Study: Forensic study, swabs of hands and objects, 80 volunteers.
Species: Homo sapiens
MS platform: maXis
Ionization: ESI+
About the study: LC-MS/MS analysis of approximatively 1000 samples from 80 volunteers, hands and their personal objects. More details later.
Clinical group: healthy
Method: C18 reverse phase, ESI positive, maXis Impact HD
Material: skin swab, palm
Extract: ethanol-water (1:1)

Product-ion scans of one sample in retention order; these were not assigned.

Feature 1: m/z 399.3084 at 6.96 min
mz  Height
123.1154  0.08
135.1139  0.07
137.1223  0.09
151.1538  0.08
174.1388  0.09
187.1130  0.08
221.0332  0.07
225.8439  0.07
299.2785  0.07
311.2963  0.08
339.2630  0.16
339.3031  0.08
340.2630  0.08
342.1639  0.07
357.1695  0.07
363.3271  0.07
391.9471  0.07
399.3088  1.00

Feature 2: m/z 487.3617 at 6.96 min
mz  Height
89.0624  0.07
133.0866  0.10
157.0589  0.06
169.0869  0.07
190.0494  0.08
195.1210  0.11
256.2381  0.07
333.2348  0.08
391.3372  0.18
392.3466  0.09
403.1752  0.12
404.2543  0.06
409.1613  0.07
421.1909  0.09
426.3449  0.07
470.4056  0.06
472.3348  0.07
487.3604  1.00

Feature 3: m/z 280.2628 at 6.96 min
mz  Height
81.0669  0.32
85.0655  0.33
87.9497  0.31
95.0874  0.59
114.0914  0.36
117.0692  0.34
123.1117  0.36
137.1317  0.30
141.1223  0.31
167.1075  0.42
167.1435  0.39
179.1826  0.31
196.1773  0.31
204.1757  0.32
245.2249  0.38
245.2495  0.37
261.1780  0.37
280.2591  1.00

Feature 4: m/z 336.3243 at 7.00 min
mz  Height
87.0327  0.50
107.0916  0.62
109.1005  0.60
111.1134  0.50
121.1002  0.52
128.1172  0.58
136.1250  0.54
151.1581  0.85
152.0981  0.56
153.1689  0.79
165.1289  0.51
173.0617  0.56
254.2447  0.94
277.2441  0.56
301.2840  0.67
302.2946  0.52
319.3008  1.00
320.2992  0.79

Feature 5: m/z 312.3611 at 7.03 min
mz  Height
97.0610  0.10
111.0613  0.07
111.1095  0.07
135.1253  0.08
138.9649  0.08
141.1292  0.07
157.1159  0.08
185.1275  0.08
218.2048  0.09
227.2373  0.12
240.0072  0.07
240.1397  0.07
244.8605  0.07
247.2365  0.08
275.2373  0.08
275.9270  0.10
284.1502  0.11
312.3619  1.00

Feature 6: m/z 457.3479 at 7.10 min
mz  Height
81.0743  0.09
95.0844  0.15
107.0836  0.08
119.0872  0.08
125.0979  0.08
137.1304  0.10
159.0980  0.08
163.9129  0.08
175.1314  0.08
203.0979  0.09
221.1918  0.08
267.2619  0.08
299.2435  0.09
336.1665  0.08
405.7176  0.08
419.3317  0.09
454.3415  0.08
457.3472  1.00

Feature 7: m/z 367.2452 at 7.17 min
mz  Height
93.0666  0.12
95.0872  0.12
109.1029  0.12
137.1339  0.12
138.0923  0.12
147.1214  0.15
157.0936  0.13
171.1130  0.13
173.1398  0.14
230.1570  0.11
233.7933  0.12
254.0881  0.12
324.3195  0.12
325.2283  0.16
332.6553  0.14
365.1408  0.16
365.2086  0.17
367.2432  1.00

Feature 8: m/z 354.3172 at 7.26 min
mz  Height
101.0693  0.57
107.0487  0.46
116.0668  0.44
117.0863  0.44
126.1296  0.43
142.1205  0.45
149.1052  0.44
181.1998  0.45
195.1049  0.47
201.0207  0.47
229.0636  0.46
239.0966  0.46
248.0750  0.45
256.7441  0.53
265.2123  0.46
331.2953  1.00
332.3037  0.74
342.1967  0.44

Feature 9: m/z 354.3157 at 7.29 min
mz  Height
89.0435  0.42
90.0528  0.54
99.0588  0.43
99.1142  0.42
117.0711  0.34
123.0739  0.36
152.0770  0.40
181.0902  0.36
189.1657  0.36
197.0827  0.43
233.2218  0.36
275.2370  0.37
311.1827  0.54
331.3023  0.78
332.3032  0.47
349.3041  0.41
352.2566  0.43
354.3188  1.00

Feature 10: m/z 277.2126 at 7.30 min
mz  Height
80.9436  0.07
103.9167  0.10
107.0835  0.14
149.0224  0.09
151.1069  0.13
152.0442  0.08
161.0596  0.13
161.1176  0.08
181.1298  0.09
194.9868  0.08
203.0235  0.12
204.0871  0.15
205.0879  0.07
231.0048  0.07
239.2283  0.12
251.0201  0.09
256.0719  0.09
277.2104  1.00

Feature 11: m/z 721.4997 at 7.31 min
mz  Height
89.0622  0.11
101.0232  0.10
149.1292  0.10
177.1125  0.10
178.1166  0.10
200.1109  0.10
221.1448  0.10
284.3307  0.11
307.2709  0.10
335.1901  0.10
423.1829  0.10
447.2139  0.11
466.3772  0.13
657.4467  0.13
709.5166  0.10
718.4682  0.22
719.4692  0.32
721.4983  1.00

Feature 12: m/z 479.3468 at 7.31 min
mz  Height
93.0676  0.29
106.9765  0.33
160.1191  0.34
174.8236  0.40
178.1086  0.32
187.8146  0.29
220.2294  0.34
261.1162  0.39
287.2072  0.36
333.0426  0.31
333.1719  0.33
427.2657  0.33
431.2814  0.31
460.3736  0.30
471.8469  0.30
477.2872  0.33
477.3137  0.33
479.3524  1.00

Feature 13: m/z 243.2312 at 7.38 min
mz  Height
74.9548  0.17
81.0707  0.17
85.1039  0.23
89.0585  0.20
95.0883  0.20
101.0572  0.19
103.0725  0.34
111.0787  0.22
169.8914  0.19
178.1857  0.17
181.2022  0.20
185.1572  0.16
205.1792  0.31
209.1965  0.27
216.1072  0.19
239.8962  0.19
241.2205  0.17
243.2332  1.00

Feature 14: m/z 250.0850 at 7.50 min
mz  Height
121.0248  0.36
122.1010  0.29
123.1098  0.28
124.0859  0.30
149.1243  0.29
165.1341  0.29
167.1429  0.34
175.1338  0.33
181.0575  0.31
187.1123  0.33
204.0813  0.27
209.0755  0.28
217.1075  0.39
223.0912  0.33
232.0757  1.00
232.2178  0.28
233.0789  0.28
250.0885  0.61

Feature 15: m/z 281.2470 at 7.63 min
mz  Height
97.1013  0.62
101.0633  0.58
109.1008  0.48
119.0800  0.47
123.0828  0.63
133.0994  0.50
147.1093  0.49
163.1432  0.47
165.1281  0.80
165.1702  0.53
191.1807  0.60
193.1897  0.52
207.1705  0.50
211.1592  0.63
245.2337  0.98
246.2357  0.91
263.2372  1.00
264.2289  0.55

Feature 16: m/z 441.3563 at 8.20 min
mz  Height
81.0386  0.72
89.0586  0.65
97.0688  0.61
119.0844  0.59
135.1207  0.48
137.1362  0.54
141.0891  1.00
142.0920  0.50
182.0919  0.47
191.1741  0.51
207.2090  0.58
229.0064  0.51
230.1962  0.47
254.9761  0.58
276.2475  0.62
406.3710  0.59
416.8284  0.47
439.2326  0.54

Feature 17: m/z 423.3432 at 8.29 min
mz  Height
90.9766  0.10
109.0986  0.08
131.0820  0.08
151.1535  0.10
161.1228  0.09
177.1656  0.08
189.1699  0.11
195.1841  0.09
199.0776  0.09
211.1476  0.08
359.1966  0.08
361.2113  0.08
376.8174  0.08
377.2536  0.10
377.3347  0.09
405.2813  0.10
421.3116  0.08
423.3419  1.00

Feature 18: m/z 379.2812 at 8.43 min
mz  Height
92.1007  0.08
93.0800  0.07
95.0872  0.07
105.0691  0.09
121.0666  0.07
123.1137  0.07
161.1239  0.09
176.9712  0.12
178.8818  0.10
204.1783  0.08
236.9803  0.07
274.9702  0.07
275.9964  0.09
278.0278  0.07
297.2491  0.07
336.8268  0.07
377.2307  0.07
379.2780  1.00

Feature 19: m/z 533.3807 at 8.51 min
mz  Height
117.0886  0.12
118.0862  0.10
175.1311  0.10
175.1575  0.11
195.1838  0.11
208.1510  0.11
251.1113  0.10
254.9564  0.10
308.1634  0.10
337.8082  0.09
358.2736  0.12
359.2450  0.12
464.1987  0.11
465.3773  0.11
466.2997  0.12
518.4055  0.09
530.6614  0.10
533.3812  1.00

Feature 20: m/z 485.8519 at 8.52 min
mz  Height
89.0598  1.00
98.1073  0.36
113.0622  0.37
127.1537  0.40
166.0882  0.42
210.1134  0.42
221.1564  0.36
232.1315  0.36
233.1073  0.58
257.2467  0.36
329.2187  0.44
340.2126  0.74
351.1971  0.54
351.7077  0.37
415.2838  0.37
477.3394  0.50
477.8357  0.36
483.4091  0.46

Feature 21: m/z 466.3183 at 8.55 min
mz  Height
95.0850  0.28
127.1515  0.25
129.0775  0.30
144.0760  0.30
149.0611  0.27
210.1144  0.30
239.2558  0.27
257.2755  0.27
329.1755  0.29
358.7628  0.31
393.2612  0.26
447.3804  0.32
447.9566  0.30
455.3285  0.36
463.3546  0.55
464.2772  0.26
464.3860  0.26
466.3167  1.00

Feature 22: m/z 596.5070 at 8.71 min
mz  Height
99.1260  0.49
117.0925  0.44
123.1157  0.50
133.0929  0.43
139.0842  0.43
141.1596  0.44
251.1648  0.46
284.1696  0.42
352.2375  0.42
385.3853  0.42
389.3094  0.42
393.1785  0.44
579.4775  0.85
580.4816  0.69
593.4087  1.00
593.4996  0.47
594.4706  0.44
596.5006  0.86

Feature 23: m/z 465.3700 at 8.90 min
mz  Height
85.1019  0.30
155.1013  0.21
191.1420  0.25
250.2584  0.21
257.0047  0.19
264.2769  0.19
271.2902  0.24
275.1544  0.30
319.1084  0.25
329.9119  0.21
359.3657  0.20
361.2033  0.20
371.2156  0.22
419.3058  0.42
453.1173  0.19
463.2015  0.18
463.3727  0.28
465.3700  1.00

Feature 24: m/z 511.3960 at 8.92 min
mz  Height
183.2117  0.08
200.9919  0.08
238.2606  0.09
250.2464  0.10
274.0967  0.08
282.3127  0.10
291.8104  0.08
354.3260  0.09
366.3214  0.11
382.6505  0.09
385.3422  0.08
441.2815  0.09
470.3779  0.07
507.8324  0.08
508.2324  0.08
509.3841  0.17
509.8682  0.10
511.3942  1.00

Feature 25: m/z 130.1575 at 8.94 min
mz  Height
90.9765  0.04
98.9658  0.03
111.0184  0.11
113.8478  0.05
115.9702  0.08
116.9724  0.07
118.9259  0.07
130.1581  1.00

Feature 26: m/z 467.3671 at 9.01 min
mz  Height
80.9507  0.18
93.0741  0.16
94.0682  0.18
121.0970  0.19
175.1154  0.17
219.2157  0.17
271.2050  0.20
313.0789  0.18
384.2116  0.17
401.2449  0.17
409.2524  0.16
418.8714  0.16
430.3777  0.17
435.2039  0.17
465.1738  0.20
465.2650  0.48
465.4031  0.22
467.3660  1.00

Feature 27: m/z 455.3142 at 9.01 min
mz  Height
111.0820  0.12
116.0751  0.14
179.1820  0.12
181.1512  0.12
209.0554  0.11
241.0056  0.15
282.2896  0.17
295.7801  0.17
315.1365  0.17
316.1536  0.11
395.3970  0.15
411.0560  0.12
430.7696  0.11
435.3754  0.14
447.9400  0.14
453.3535  0.18
455.3112  1.00
455.3207  0.47

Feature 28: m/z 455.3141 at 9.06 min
mz  Height
123.1159  0.17
185.1383  0.20
216.9198  0.17
218.9188  0.19
226.2829  0.19
231.0685  0.18
249.1562  0.17
255.0489  0.17
284.9179  0.19
329.1690  0.19
332.1947  0.18
398.3321  0.18
432.4924  0.16
436.3955  0.17
452.5190  0.54
453.3569  1.00
453.5351  0.25
453.7529  0.24

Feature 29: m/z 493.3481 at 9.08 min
mz  Height
127.1113  0.26
135.1413  0.29
148.9739  0.27
161.9919  0.26
214.1623  0.27
245.8067  0.30
285.2365  0.25
434.3586  0.32
450.4176  0.30
454.3159  0.27
455.3034  0.59
455.3588  0.29
456.2961  0.26
489.8125  0.30
490.3582  0.26
491.3640  0.45
491.4637  0.35
493.3553  1.00

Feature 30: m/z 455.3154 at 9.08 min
mz  Height
109.0942  0.41
124.1081  0.42
131.0705  0.46
201.1186  0.51
201.1288  0.43
213.1076  0.39
218.9245  0.48
329.1759  0.38
398.2643  0.36
398.3912  0.33
399.2011  0.33
414.1331  0.39
425.1073  0.39
452.5205  1.00
453.2995  0.42
453.3442  0.39
453.3532  0.52
453.5182  0.89

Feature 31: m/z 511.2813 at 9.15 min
mz  Height
101.0953  0.09
133.0880  0.10
142.9382  1.00
179.0626  0.08
189.1686  0.09
191.1725  0.10
203.1784  0.09
228.8139  0.09
250.2589  0.10
253.8124  0.10
264.2612  0.09
269.2478  0.08
279.1892  0.09
308.7926  0.09
469.3213  0.11
487.6554  0.10
509.3521  0.09
511.2827  0.29

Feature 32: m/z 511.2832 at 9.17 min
mz  Height
117.0971  0.13
133.0927  0.09
142.9383  1.00
144.9344  0.20
160.9455  0.12
177.0786  0.11
201.1786  0.12
215.8125  0.14
262.9060  0.10
269.2480  0.14
276.1188  0.12
287.1473  0.10
442.8775  0.10
465.3702  0.14
469.3293  0.13
475.4981  0.10
493.3987  0.10
511.2776  0.30

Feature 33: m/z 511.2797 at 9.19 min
mz  Height
91.0513  0.22
115.0833  0.21
142.9385  1.00
142.9660  0.20
172.8576  0.20
182.0832  0.21
189.0176  0.18
223.0871  0.24
235.2140  0.17
283.1720  0.17
328.2814  0.18
329.1697  0.26
336.8051  0.20
381.8068  0.19
469.3145  0.25
472.1900  0.17
486.3508  0.23
509.3575  0.19

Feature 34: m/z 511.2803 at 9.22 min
mz  Height
142.9367  1.00
142.9602  0.18
144.9421  0.17
160.9509  0.14
171.0044  0.17
172.1084  0.17
177.1149  0.14
232.1026  0.17
233.0757  0.15
242.1826  0.17
287.0789  0.15
329.1700  0.15
391.1902  0.17
466.3080  0.14
469.3335  0.57
469.3891  0.20
470.3303  0.16
511.2770  0.22

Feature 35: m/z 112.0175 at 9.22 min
mz  Height
88.0047  0.38
89.0020  0.20
91.0029  0.34
93.0069  0.40
97.0097  1.00
98.0063  0.36
99.0072  0.28
99.9987  0.33
100.0139  0.56
101.0079  0.63
102.0064  0.12
102.9523  0.29
106.0150  0.32
109.0182  0.38
110.0181  0.29

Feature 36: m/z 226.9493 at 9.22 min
mz  Height
90.9767  1.00
92.0489  0.23
99.9748  0.28
115.9637  0.24
116.9768  0.25
117.9795  0.48
127.9777  0.46
134.1123  0.29
140.9895  0.21
143.9745  0.29
156.9934  0.44
158.9606  0.24
184.9783  0.22
186.9817  0.24
197.0963  0.30
210.1575  0.32
211.1211  0.34
222.0501  0.20

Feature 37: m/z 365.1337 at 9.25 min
mz  Height
82.9409  0.68
98.9856  1.00
140.0706  0.66
158.9749  0.77
168.0462  0.53
184.8892  0.66
196.8677  0.49
227.9482  0.46
233.2368  0.81
237.2247  0.61
277.1198  1.00
296.9984  0.47
304.7150  0.77
323.1658  0.54
347.1819  0.72
347.3078  0.57
349.2332  0.52
365.1323  0.80

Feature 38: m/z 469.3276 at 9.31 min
mz  Height
90.9785  0.17
120.0799  0.15
136.0766  0.21
166.0988  0.15
184.8868  0.20
189.0220  0.19
192.9300  0.17
199.1001  0.17
242.2749  0.18
323.6668  0.18
352.2120  0.15
425.4233  0.18
429.3315  0.22
465.7641  0.17
466.2276  0.17
466.5376  0.43
467.5349  0.61
469.3293  1.00

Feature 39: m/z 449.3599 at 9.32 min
mz  Height
85.1026  0.50
127.1473  0.43
149.0262  0.91
150.0216  0.46
154.0536  0.36
167.0320  0.71
168.0361  0.37
179.1078  0.45
180.1388  0.49
226.9491  0.37
242.9572  0.40
265.1311  0.44
280.8423  0.38
291.1865  0.35
431.4017  0.40
447.2942  0.35
447.3438  0.73
449.3591  1.00

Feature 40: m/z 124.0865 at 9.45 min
mz  Height
92.9859  0.05
124.0857  1.00

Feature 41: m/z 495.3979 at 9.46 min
mz  Height
91.0562  0.09
121.1036  0.06
150.0921  0.07
184.0955  0.09
187.0281  0.08
189.0152  0.06
226.9514  0.08
243.1274  0.07
285.9083  0.07
328.1703  0.07
339.1323  0.09
359.8370  0.09
363.7808  0.11
473.9723  0.08
477.4148  0.06
479.3940  0.08
493.3428  0.08
495.4030  1.00

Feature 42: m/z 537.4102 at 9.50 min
mz  Height
124.9356  0.25
197.9264  0.19
238.9979  0.17
248.7921  0.18
281.1553  0.18
299.1987  0.37
311.2914  0.21
318.7926  0.23
344.8213  0.22
366.9690  0.17
415.7813  0.16
431.2362  0.18
469.3631  0.17
487.2861  0.17
489.8258  0.30
490.8294  0.16
535.4489  0.21
537.4121  1.00

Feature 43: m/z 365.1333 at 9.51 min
mz  Height
90.9841  0.40
99.1202  0.45
108.9740  0.38
151.1021  0.37
158.9951  0.39
164.9197  0.38
170.9683  0.40
183.0828  0.48
200.8654  0.36
206.8912  0.37
226.9575  0.58
255.0836  0.36
285.2534  0.39
295.1310  0.44
299.1471  0.45
349.3078  0.36
363.2617  0.48
365.1355  1.00

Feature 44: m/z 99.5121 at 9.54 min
mz  Height
88.5302  1.00

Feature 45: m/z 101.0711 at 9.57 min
mz  Height
85.4326  0.15
101.0723  1.00

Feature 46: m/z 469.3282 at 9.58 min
mz  Height
116.0540  0.18
118.0822  0.28
127.1049  0.19
172.1083  0.29
190.0310  0.15
208.9928  0.16
232.0731  0.21
239.2381  0.17
253.2442  0.17
287.1708  0.20
300.0113  0.18
401.1664  0.14
435.4331  0.15
466.5258  0.21
467.1901  0.17
467.4072  1.00
467.5374  0.39
469.3253  0.79

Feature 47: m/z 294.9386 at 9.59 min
mz  Height
90.9766  0.16
91.9329  0.09
158.9631  1.00
159.1307  0.22
159.9668  0.15
168.0388  0.15
182.8975  0.13
206.1297  0.22
226.9521  0.60
227.9644  0.20
232.9095  0.18
233.9209  0.05
235.0929  0.07
235.1325  0.11
253.9930  0.23
276.1846  0.20
278.1604  0.16
293.1122  0.22

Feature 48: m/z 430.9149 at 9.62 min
mz  Height
90.9727  0.32
137.0916  0.34
140.9094  0.33
158.9528  0.65
184.8946  0.26
204.0018  0.26
226.9528  0.46
227.0247  0.32
231.0802  0.26
234.8913  0.35
235.1412  0.39
250.7712  0.36
311.3016  0.36
336.1661  0.28
360.9992  0.35
428.3387  0.32
429.2495  0.54
429.3272  1.00

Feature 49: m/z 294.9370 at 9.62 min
mz  Height
89.0603  0.23
90.9746  0.42
119.9556  0.20
133.9698  0.32
143.1006  0.24
152.1055  0.33
154.0435  0.22
158.9644  0.61
177.0886  0.20
193.1258  0.36
197.1216  0.35
213.1132  0.32
226.1001  0.19
226.9501  1.00
227.9542  0.22
235.1290  0.27
252.8627  0.16
293.2861  0.14

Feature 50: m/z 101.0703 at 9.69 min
mz  Height
98.6139  0.29
101.0718  1.00

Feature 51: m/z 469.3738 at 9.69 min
mz  Height
124.0845  0.28
128.1463  0.19
140.0609  0.28
188.9083  0.24
189.0504  0.26
226.9555  0.29
236.0592  0.25
244.0390  0.24
314.6879  0.25
325.0979  0.22
406.2692  0.19
429.3274  0.19
433.8522  0.19
466.5269  0.81
467.3713  0.21
467.4092  0.26
467.5375  0.98
469.3741  1.00

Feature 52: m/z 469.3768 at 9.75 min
mz  Height
76.0083  0.24
128.1490  0.15
135.1090  0.15
172.1176  0.29
190.0856  0.20
239.0995  0.20
287.1748  0.22
308.1186  0.18
367.1483  0.19
403.1927  0.18
422.3742  0.16
434.2347  0.16
466.5291  0.48
466.8502  0.16
467.2922  0.21
467.4171  0.27
467.5345  0.50
469.3795  1.00

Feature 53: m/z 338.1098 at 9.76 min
mz  Height
100.9774  0.19
153.1569  0.68
187.0746  0.90
205.9774  0.46
221.1895  0.51
223.1005  0.43
263.1635  0.47
267.0930  0.18
292.1779  0.68
294.9401  0.59
297.2216  0.32
299.2436  0.72
303.2217  0.85
313.9981  0.49
325.1563  0.24
336.1557  1.00
336.2359  0.59

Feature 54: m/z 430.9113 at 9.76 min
mz  Height
80.9491  0.20
90.9769  0.27
147.0152  0.29
158.9627  0.24
164.0785  0.26
209.1621  0.21
226.9512  1.00
227.1479  0.16
301.2276  0.17
311.1443  0.22
315.1476  0.29
318.2465  0.18
362.9287  0.18
373.1451  0.16
391.0379  0.17
429.2409  0.19
429.3278  0.40
429.3748  0.21

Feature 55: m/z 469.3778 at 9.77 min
mz  Height
80.9436  0.09
116.0546  0.09
172.1189  0.11
173.1140  0.09
233.0334  0.11
243.2854  0.10
287.2307  0.11
304.3368  0.10
308.8827  0.10
388.9722  0.10
399.1928  0.10
460.2455  0.12
466.5244  0.19
467.2938  0.12
467.3610  0.18
467.3977  0.10
467.5345  0.17
469.3760  1.00

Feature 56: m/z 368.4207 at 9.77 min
mz  Height
95.0831  0.08
106.0840  0.09
113.0622  0.09
161.1336  0.09
175.1458  0.18
179.1713  0.08
189.1754  0.11
204.1807  0.09
216.1653  0.13
259.2243  0.13
299.1021  0.08
299.2809  0.08
301.2064  0.09
324.3256  0.09
365.7625  0.08
366.0248  0.09
366.1335  0.16
368.4223  1.00

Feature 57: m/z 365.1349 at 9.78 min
mz  Height
90.9726  0.23
158.9649  0.22
160.9662  0.29
206.8681  0.16
216.9259  0.16
221.0679  0.23
262.8020  0.25
272.9921  0.14
294.2231  0.16
294.9395  0.27
299.0609  0.21
317.1865  0.19
340.7924  0.15
349.9505  0.17
351.2123  0.17
363.1662  0.18
363.1914  0.33
365.1305  1.00

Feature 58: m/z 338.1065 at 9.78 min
mz  Height
112.8932  0.24
137.0869  0.14
158.0839  0.23
172.9859  0.23
176.0663  0.29
203.9989  0.39
215.0649  0.28
220.8847  0.30
224.1286  0.25
254.1477  0.33
268.8530  0.12
296.2007  0.24
299.1571  0.18
336.1551  0.25
336.2316  0.27
338.1086  1.00

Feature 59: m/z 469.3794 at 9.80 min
mz  Height
116.0551  0.21
241.0764  0.12
265.0334  0.11
267.0891  0.15
275.9130  0.11
283.1483  0.11
287.1644  0.12
337.2236  0.12
353.3014  0.16
386.6544  0.14
407.3200  0.13
419.2332  0.13
451.3667  0.14
465.6644  0.15
466.1664  0.12
466.5363  0.18
467.5482  0.41
469.3727  1.00

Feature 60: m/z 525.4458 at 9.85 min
mz  Height
226.9466  0.02
256.9693  0.03
306.3477  0.03
345.2433  0.02
354.7712  0.03
389.2972  0.04
397.4427  0.02
404.7722  0.03
439.0436  0.02
449.3879  0.03
481.1349  0.03
481.4838  0.03
507.4334  0.02
522.5955  0.05
523.2845  0.02
523.4283  0.08
523.5214  0.03
525.4475  1.00

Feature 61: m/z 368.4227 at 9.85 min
mz  Height
81.0669  0.07
97.1018  0.06
133.1013  0.06
137.1287  0.07
147.1113  0.05
147.1305  0.09
161.1274  0.05
175.1468  0.05
216.9169  0.05
233.0757  0.05
233.2274  0.05
261.2539  0.05
267.1150  0.05
299.3700  0.07
325.3247  0.05
366.1614  0.05
366.2146  0.05
368.4227  1.00

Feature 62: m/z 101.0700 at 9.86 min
mz  Height
100.0722  0.23
101.0530  0.36
101.0690  1.00

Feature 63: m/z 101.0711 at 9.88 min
mz  Height
100.0108  0.19
101.0704  1.00
101.4813  0.04

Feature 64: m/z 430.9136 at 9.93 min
mz  Height
90.9770  0.15
147.0010  0.07
148.0851  0.06
158.9664  0.12
162.9399  0.05
226.9507  1.00
226.9965  0.11
227.9537  0.09
228.9614  0.07
277.1603  0.06
294.9401  0.07
311.2967  0.07
321.1793  0.06
361.3857  0.05
362.9206  0.14
365.0112  0.05
428.2951  0.05
429.3183  0.10

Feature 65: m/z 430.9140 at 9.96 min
mz  Height
90.9747  0.46
118.0843  0.25
158.9656  0.61
172.9758  0.20
184.8923  0.23
224.9363  0.24
226.9517  1.00
250.9827  0.21
278.9002  0.22
299.2265  0.20
311.2742  0.19
334.8595  0.23
362.9279  0.18
392.3481  0.20
402.8041  0.21
415.2428  0.20
428.3518  0.43
429.3522  0.21

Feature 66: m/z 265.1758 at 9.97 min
mz  Height
97.9915  0.31
123.0961  0.37
124.0906  0.33
149.0882  0.33
156.8867  0.36
165.1075  0.62
166.0963  0.34
183.9474  0.39
195.9320  0.37
204.9431  0.45
206.1393  0.86
207.1207  1.00
208.1198  0.34
222.8987  0.34
231.1743  0.40
239.0873  0.31
250.9102  0.36
251.9378  0.42

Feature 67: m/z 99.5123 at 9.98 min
mz  Height
74.9738  0.07
76.9332  0.07
76.9768  0.09
78.0013  0.08
78.9995  0.14
79.0196  0.15
87.0039  0.37
88.0041  0.33
88.0239  0.24
89.0011  0.13
96.0084  0.15
97.0084  1.00
97.0284  0.39
98.0098  0.27

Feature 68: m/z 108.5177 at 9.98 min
mz  Height
77.9952  0.21
78.9672  0.25
86.0068  0.58
87.0030  1.00
91.9596  0.18
92.0549  0.11
95.0126  0.20
96.0095  0.44
96.0745  0.21
97.0297  0.29
98.0139  0.98
98.0368  0.21
101.0194  0.25
101.9626  0.12
105.0141  0.25
106.0126  0.23

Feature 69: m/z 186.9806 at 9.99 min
mz  Height
101.9638  0.29
119.9760  1.00
125.9806  0.21
126.9906  0.23
128.9590  0.22
138.0012  0.24
141.9830  0.23
143.9571  0.30
145.9553  0.78
162.9708  0.21
163.9379  0.51
163.9638  0.86
164.9722  0.36
171.1038  0.23
175.0659  0.23
181.9530  0.48
181.9790  0.50
186.9784  0.21

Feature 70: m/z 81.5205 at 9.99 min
mz  Height
79.0183  1.00
79.1104  0.06
79.1758  0.05
79.5204  0.41
79.6701  0.04
80.0146  0.13

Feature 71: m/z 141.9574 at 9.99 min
mz  Height
84.9589  0.51
97.9692  1.00
98.9660  0.27
100.9315  0.19
108.9641  0.19
113.9636  0.42
115.9812  0.17
117.9915  0.25
118.9457  0.15
125.9823  0.23
126.9704  0.49
127.0488  0.26
128.0006  0.33
131.9721  0.48
132.9803  0.22
139.9651  0.35
139.9910  0.38
141.9538  0.54

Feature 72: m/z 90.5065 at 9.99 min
mz  Height
77.9978  0.06
79.0179  0.60
80.9992  0.06
81.9754  0.06
87.0046  0.36
87.9105  0.07
87.9441  0.04
88.0242  1.00

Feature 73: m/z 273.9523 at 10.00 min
mz  Height
97.9915  0.27
113.9606  0.19
133.9264  0.25
160.8784  0.25
184.9357  0.19
186.9253  0.29
204.9262  0.21
205.0144  0.31
211.9343  0.21
211.9777  0.24
214.9143  0.57
222.9464  0.25
235.9442  0.20
241.9237  0.37
250.9378  1.00
252.9297  0.29
254.9254  0.27
269.9338  0.26

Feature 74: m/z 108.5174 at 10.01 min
mz  Height
77.8707  0.38
78.0024  0.34
81.9359  0.17
86.0087  0.22
87.0036  0.68
90.1237  0.33
94.0358  0.14
95.0079  0.31
96.0097  0.62
98.0101  0.77
99.0149  1.00
99.0413  0.09
100.0568  0.11
100.9157  0.07
105.0169  0.43

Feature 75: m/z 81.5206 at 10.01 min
mz  Height
79.0174  1.00
79.0910  0.05

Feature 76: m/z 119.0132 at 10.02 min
mz  Height
74.9361  0.26
84.9794  0.21
97.0181  0.27
97.9838  0.14
98.8950  0.37
108.9661  0.45
111.0175  0.51
112.9794  0.28
117.0263  0.31
119.0141  1.00
